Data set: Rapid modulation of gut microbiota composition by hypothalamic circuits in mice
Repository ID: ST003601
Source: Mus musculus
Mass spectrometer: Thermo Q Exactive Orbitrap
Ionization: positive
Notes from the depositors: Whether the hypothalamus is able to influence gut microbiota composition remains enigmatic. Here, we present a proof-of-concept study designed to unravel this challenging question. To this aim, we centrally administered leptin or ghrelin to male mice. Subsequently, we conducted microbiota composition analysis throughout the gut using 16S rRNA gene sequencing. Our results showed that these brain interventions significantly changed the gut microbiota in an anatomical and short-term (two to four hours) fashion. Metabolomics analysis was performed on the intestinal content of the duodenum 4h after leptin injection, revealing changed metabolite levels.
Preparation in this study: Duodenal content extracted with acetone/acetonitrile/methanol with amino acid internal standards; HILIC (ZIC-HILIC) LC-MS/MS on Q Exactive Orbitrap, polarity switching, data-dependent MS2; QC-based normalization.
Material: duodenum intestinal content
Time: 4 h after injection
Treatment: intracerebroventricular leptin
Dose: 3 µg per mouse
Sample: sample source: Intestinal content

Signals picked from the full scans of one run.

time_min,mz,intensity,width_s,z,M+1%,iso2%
2.73,227.2005,5.0e4,16,-,-,-
2.79,184.0604,1.4e6,20,1,8,-
2.79,294.2060,1.2e6,16,1,18,-
2.79,331.2047,1.0e6,20,1,17,-
2.79,130.0499,9.0e5,16,-,-,-
2.79,416.2134,7.2e5,13,1,18,-
2.79,498.3244,4.8e5,13,1,32,-
2.79,433.2403,2.5e5,13,-,-,-
2.79,350.1707,2.0e5,13,-,-,-
2.79,388.2073,1.6e5,23,-,-,-
2.79,316.1862,1.3e5,23,-,-,-
2.79,245.0952,1.2e5,16,-,-,-
2.79,166.0499,9.7e4,20,-,-,-
2.79,171.0762,9.5e4,23,-,-,-
2.79,273.1442,8.8e4,29,-,-,-
2.79,417.1798,7.0e4,30,-,-,-
2.79,335.2116,6.1e4,20,-,-,-
2.79,358.1968,5.5e4,13,-,-,-
2.79,203.1390,4.3e4,68,-,-,-
2.79,181.0970,4.2e4,29,-,-,-
2.84,228.0864,6.6e5,13,-,-,-
2.84,189.1233,4.6e5,16,-,-,-
2.84,201.1233,4.4e5,16,-,-,-
2.84,233.0968,1.2e5,10,-,-,-
2.84,171.1126,7.9e4,29,-,-,-
2.84,655.2755,5.6e4,16,-,-,-
2.90,290.1164,2.0e6,13,-,-,-
2.90,330.2019,1.9e6,13,-,-,-
2.90,482.2934,1.8e6,17,1,25,-
2.90,229.1181,1.4e6,23,1,10,-
2.90,327.1005,5.7e5,13,1,17,-
2.90,347.1379,5.4e5,10,-,-,-
2.90,163.0578,5.2e5,10,-,-,-
2.90,145.0317,4.5e5,13,-,-,-
2.90,428.2500,4.3e5,20,1,20,-
2.90,67.0418,3.1e5,138,-,-,-
2.90,661.3550,3.1e5,13,-,-,-
2.90,212.0916,3.0e5,26,-,-,-
2.90,528.3172,1.9e5,17,-,-,-
2.90,83.0395,1.7e5,36,-,-,-
